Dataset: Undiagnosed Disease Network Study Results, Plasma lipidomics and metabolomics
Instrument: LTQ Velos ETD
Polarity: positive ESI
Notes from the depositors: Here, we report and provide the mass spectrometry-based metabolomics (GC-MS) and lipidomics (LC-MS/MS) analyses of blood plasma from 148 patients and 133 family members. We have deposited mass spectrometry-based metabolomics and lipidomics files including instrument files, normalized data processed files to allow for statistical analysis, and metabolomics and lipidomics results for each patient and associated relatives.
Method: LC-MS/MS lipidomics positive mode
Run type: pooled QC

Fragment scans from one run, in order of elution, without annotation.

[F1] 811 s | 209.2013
100.1320 22
121.1470 7
125.0022 5
133.0293 7
135.0770 6
139.1179 17
139.8335 5
149.0171 77
151.1917 6
153.0742 11
167.0276 63
177.0811 6
181.2086 15
182.1793 16
191.1481 100

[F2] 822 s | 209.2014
135.1758 5
139.0547 17
149.0153 89
152.1919 8
167.0834 48
167.9470 5
177.0214 4
191.0529 100
193.0291 5

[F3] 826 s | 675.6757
184.0735 100
185.0771 26
186.0779 13
338.3404 11

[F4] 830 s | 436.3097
376.2892 100
394.2999 16
436.3100 90

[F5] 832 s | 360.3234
115.0781 40
116.1029 16
133.1381 8
242.0851 6
247.0875 19
279.0911 21
285.3326 7
302.1856 75
307.3608 8
319.1611 9
320.2085 12
330.2411 20
342.3606 34
343.3306 100
353.1350 29

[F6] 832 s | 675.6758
184.0735 100
185.0771 28
186.0777 12

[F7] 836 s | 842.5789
197.2514 26
283.2693 18
459.4214 17
460.3260 21
505.2284 49
608.6392 16
617.7000 15
652.1154 33
680.3654 15
696.7266 24
711.3085 21
757.4273 31
760.5911 16
779.1429 22
782.4255 35
783.4940 100
800.3043 41
806.5580 42
808.5534 18
823.6417 26
824.6331 83
825.7285 32

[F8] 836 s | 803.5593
184.0734 81
185.0784 7
219.1746 100
220.1777 76
221.1808 14

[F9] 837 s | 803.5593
202.9896 7
204.0615 5
219.0880 100
220.0728 81
221.0760 20
729.3087 5
730.2890 9
784.8185 4
786.1566 40

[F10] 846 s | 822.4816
184.0735 17
184.8172 1
219.1761 1
303.1633 1
330.1050 3
370.7551 1
375.7038 1
386.1434 4
480.2050 1
548.2734 5
604.3245 6
639.4995 2
651.9020 1
704.3668 1
765.4477 1
766.4400 19
822.4849 100

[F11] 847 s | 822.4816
184.1737 6
518.3237 8
604.2744 49
737.2982 15
759.5212 5
762.4042 16
763.4378 32
764.4140 9
766.5054 65
804.4455 100
805.5288 9

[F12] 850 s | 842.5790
184.1144 19
333.1255 11
352.9464 10
419.1527 10
455.0210 7
530.2082 8
544.2646 13
609.7707 9
698.6860 7
707.1095 20
723.9714 10
750.6962 7
757.4348 100
780.0219 18
782.4193 23
783.1900 21
784.3995 51
796.8093 6
802.3772 8
822.5729 14
824.5326 26
825.3595 6

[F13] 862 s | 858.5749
397.1422 17
546.1366 31
576.4365 23
597.5624 17
598.4497 44
652.5889 24
673.0815 29
713.4102 19
746.7768 16
761.4606 19
773.1182 47
774.3240 28
785.0743 24
795.6009 23
798.5131 67
799.4495 68
800.3323 57
801.4165 26
813.7724 29
815.0900 28
840.5437 100
841.6364 31

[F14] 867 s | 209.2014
98.1278 5
109.1418 4
113.0866 4
139.1100 11
148.9508 68
151.9976 4
165.9087 6
167.0769 39
177.2105 9
182.1907 22
191.0514 100
192.1075 7

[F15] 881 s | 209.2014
103.0359 5
139.1556 21
149.0288 69
151.0329 11
163.2075 13
164.9149 12
166.9640 42
168.0605 4
177.2114 7
181.2161 14
182.2342 27
191.0208 100
192.0638 5

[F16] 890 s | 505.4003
210.0109 5
255.2567 6
271.0470 9
283.1381 4
297.1805 4
345.0836 4
350.3356 14
351.3430 15
357.0851 6
416.9857 9
431.2065 10
445.2588 6
447.2451 8
449.3348 4
455.2318 4
457.1755 4
459.5023 4
487.2678 36
488.3250 15
496.7283 100
497.3429 13

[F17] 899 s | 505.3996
283.0694 5
345.1184 5
355.6938 4
357.1713 4
431.1874 10
445.2622 8
446.9127 6
462.1975 5
463.5316 5
474.9442 5
487.1928 46
488.2711 11
496.7982 100

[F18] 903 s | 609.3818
153.0249 7
283.2120 16
329.1709 8
385.1690 7
389.2233 8
455.9752 8
471.4158 10
475.2205 7
521.3827 14
524.1906 9
535.3845 19
547.8921 6
549.1478 27
550.3222 17
551.4290 49
552.2312 19
553.2028 29
575.1810 13
590.5178 26
591.4335 100
592.4102 59
600.8442 7

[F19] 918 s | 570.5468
121.0706 5
123.1017 8
135.0854 12
149.0855 8
172.2063 5
207.2121 5
225.1458 49
272.2863 100
273.0116 5
328.2968 15
371.2452 23
496.5996 15
512.4393 6
527.2124 6
552.4797 10
553.3798 29

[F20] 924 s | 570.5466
123.0107 5
134.9352 9
137.0676 4
148.9715 6
162.8896 4
207.0938 4
225.0965 48
254.3026 22
271.2203 8
272.1978 100
328.2533 12
371.0870 7
496.4258 11
553.3480 7

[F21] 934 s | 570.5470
123.0211 5
134.9781 10
136.9908 4
148.9349 8
207.1115 5
225.1288 45
254.2072 22
271.3131 8
272.2227 100
328.2352 15
371.2372 6
496.4739 12
514.1901 15
553.3898 4

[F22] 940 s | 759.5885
183.9538 100
281.1504 19
282.0883 13
309.2674 12
503.3749 12
504.1326 20
505.1686 14
557.3242 12
570.5200 16
576.5590 18
617.5372 15
618.7247 16
659.4731 23
674.2037 26
696.3046 13
699.4944 69
700.5050 67
701.3447 25
723.9507 14
727.7480 26
741.5822 51
742.5814 31

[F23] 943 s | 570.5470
121.0394 4
123.0365 6
135.0046 11
149.0440 6
207.1261 5
225.1105 48
254.1941 22
271.2336 6
272.2148 100
328.2505 13
496.5245 11
514.1216 9

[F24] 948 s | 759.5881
184.0281 82
184.9970 27
281.0399 38
465.2991 20
503.1610 20
504.1030 24
570.5795 28
572.6805 24
574.6626 32
618.5253 32
621.4167 23
655.3545 24
699.6308 52
700.6614 60
701.4781 100
715.5800 25
723.7502 25
725.4526 20
729.4634 27
740.9027 24
741.6979 88
742.4678 55

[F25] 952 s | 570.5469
123.0103 6
134.9807 10
149.0120 6
207.1406 4
225.0806 48
254.1992 21
271.2897 8
272.2128 100
328.3452 14
496.3473 13

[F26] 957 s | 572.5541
123.0209 7
135.0384 14
136.0449 8
137.0505 10
149.0010 9
151.1227 6
172.1927 5
207.2055 6
225.1208 49
226.1873 41
254.2367 23
255.2764 22
272.2781 90
273.2891 100
274.2523 11
328.3201 9
329.2913 18
497.4922 21
498.4980 6
515.5380 5
554.5064 6
563.2393 5

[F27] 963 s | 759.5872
183.9913 73
281.0231 13
283.2436 9
449.0230 10
489.3972 11
504.1682 9
572.6917 11
608.0849 11
618.6489 24
619.7059 14
629.1812 10
638.3248 17
640.3873 10
698.6802 12
699.5114 49
700.4107 76
701.3948 100
715.6916 11
729.6325 24
741.5435 50
742.4274 33
749.7189 9

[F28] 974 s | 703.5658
184.0414 100
185.0437 26
186.0240 10
684.5735 6
685.5333 10

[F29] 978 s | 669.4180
283.1850 6
496.8045 5
544.5233 13
545.4465 12
581.1742 4
603.3913 5
609.3879 4
611.3639 100
613.3367 8
651.4991 19
652.2653 4

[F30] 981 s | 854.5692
183.9475 100
759.3692 6
760.5141 12
837.4384 11

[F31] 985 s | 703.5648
183.9793 100
184.9722 30
185.9788 10
684.4817 5
685.4749 11

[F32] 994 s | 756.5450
183.9853 100
185.0572 26
186.0104 8
571.5334 13
615.4643 8

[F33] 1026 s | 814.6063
146.9820 48
184.0736 83
392.1360 5
504.2371 6
609.4867 16
631.4700 100
755.4634 15
796.5701 7

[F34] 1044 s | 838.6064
502.3344 5
524.3235 5
653.5497 6
778.4684 25
780.3610 100
820.5182 4
821.5292 4

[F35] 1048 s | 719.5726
183.9686 100
595.3979 15
701.4567 19

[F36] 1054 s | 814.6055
95.0844 6
104.1069 11
124.9996 7
163.0148 6
184.0734 100
185.0779 5
319.1958 9
443.2546 10
459.2209 5
502.3289 93
503.3320 39
504.3404 13
505.3493 6
522.7473 5
524.3124 22
525.3118 11
526.3250 14
527.3351 5
575.5283 5
599.5073 6
664.2703 5
796.5723 5

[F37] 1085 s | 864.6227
520.4401 7
521.4030 9
522.4201 10
806.4330 100
846.4626 52

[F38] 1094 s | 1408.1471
703.6051 92
704.5537 100
705.5194 22
717.5446 4
718.5601 4
886.0139 4
886.6866 52
887.6233 70
888.5824 19

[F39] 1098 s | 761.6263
184.0553 50
462.8983 22
478.2847 54
502.6125 26
503.2872 10
504.3497 11
526.3417 30
599.4605 18
600.4930 11
609.9083 26
620.9739 21
622.1792 34
624.6478 10
634.1170 100
635.1672 22
701.4431 11
702.4838 26
703.4535 44
718.6479 13
732.2322 50
732.9841 28
743.4922 56

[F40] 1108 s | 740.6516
184.0122 100
184.9910 23
186.0995 9
480.5293 4
520.5161 7
555.5718 7
599.4626 7
710.6922 84
711.5817 6
722.6290 17

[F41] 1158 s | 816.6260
183.9721 100
504.2486 7
506.3413 7
550.1848 12
674.0434 8
675.0635 18
675.8199 6
757.3940 8
758.4557 22

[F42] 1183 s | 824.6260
183.9896 39
184.9372 12
544.2996 18
641.4624 7
764.4509 11
765.4220 100
766.4706 34
792.5867 10
806.6987 4

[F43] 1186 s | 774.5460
184.0295 21
185.0404 5
385.2654 33
390.2598 100
756.5078 12

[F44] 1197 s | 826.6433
183.9628 20
462.2786 13
463.4161 7
464.5149 12
496.4480 7
627.4847 11
641.5633 12
643.6105 6
697.9946 7
736.4591 6
741.5641 8
765.5457 10
767.3826 100
768.6147 53
775.1443 9
780.5814 8
794.5433 10
795.5522 12
808.6434 22
809.7535 10
821.0667 9
826.6398 29

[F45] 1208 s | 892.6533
490.3174 21
611.5079 8
832.5669 4
833.4854 36
834.5833 100
874.6993 5

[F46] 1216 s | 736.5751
184.0044 100
185.0048 29
186.0026 10

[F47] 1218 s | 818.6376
184.0099 24
758.5219 6
759.5306 21
760.5428 100

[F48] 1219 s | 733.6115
184.0097 100
185.0386 28
186.0567 11
715.5193 18

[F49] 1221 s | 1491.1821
731.5267 56
760.5354 87
774.5454 9
943.5349 100

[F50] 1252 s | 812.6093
183.9901 100
184.9652 14
751.4719 4
752.4307 15

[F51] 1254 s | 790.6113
184.0735 100
185.0771 40
186.0778 36
187.0813 7

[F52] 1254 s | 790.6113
183.9456 100
184.9383 43
185.9671 42
186.9534 6
649.3823 16
747.3767 16

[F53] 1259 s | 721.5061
217.2416 15
280.2957 63
281.1359 15
282.0867 37
327.1691 16
337.3901 18
371.1932 16
375.6581 19
538.5893 12
578.5651 38
580.5807 98
596.5743 69
597.5986 73
606.6867 26
660.4720 13
661.4800 10
663.6607 69
664.6441 15
702.6549 20
703.5990 100
704.4597 47
712.0984 35

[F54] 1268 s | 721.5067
184.0014 100
184.9943 17
186.0594 15
280.2277 11
281.2589 10
309.1015 5
480.3153 6
502.3438 11
506.3754 18
575.5002 4
578.5411 4
596.5655 5
597.5370 21
639.6288 7
655.6849 9
661.6425 6
662.5993 7
663.5181 5
670.3856 8
703.7525 16
704.7797 7

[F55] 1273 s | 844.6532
146.9817 12
184.0734 100
506.3571 6
639.5661 4
661.5526 10
785.5419 15

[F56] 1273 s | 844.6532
183.9542 11
506.2581 7
507.3632 4
528.2346 6
661.4753 5
701.6158 9
702.4655 8
784.6188 11
785.4459 100
786.5468 41
812.4936 10
826.6165 6
844.6640 8

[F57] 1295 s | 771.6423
184.0106 100
629.5462 13
630.5375 75
711.5316 10
753.5779 10

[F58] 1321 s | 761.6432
184.0431 100
185.0283 31
186.0136 10
743.6000 18

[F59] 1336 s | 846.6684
124.9998 6
146.9811 7
184.0732 100
203.0132 4
399.8450 5
663.5720 8
744.5247 5
787.5685 11

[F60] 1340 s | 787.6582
184.0206 100
185.0155 27
185.9890 7
768.8145 5
769.5840 19

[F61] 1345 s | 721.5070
184.0734 100
185.0771 9
319.1942 11
320.1975 5
321.2106 5
337.2730 5
339.2892 6
403.2979 23
403.7996 7
412.3036 48
412.8056 14
425.3113 16
425.8142 4

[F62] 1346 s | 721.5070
183.9943 100
185.0758 9
319.2314 11
337.3163 19
339.2933 24
403.3475 7
412.2204 70
412.8718 33
425.4334 51
580.6923 14
597.5549 11
623.6060 7
657.4457 36
658.5433 43
661.3762 36
663.5721 34
685.6298 13
692.2324 33
702.8382 19
703.6964 36
704.5248 9
712.7856 8

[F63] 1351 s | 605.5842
299.2529 82
345.4069 5
346.3358 73
569.6268 6
570.5412 100
586.6492 4
588.4738 94
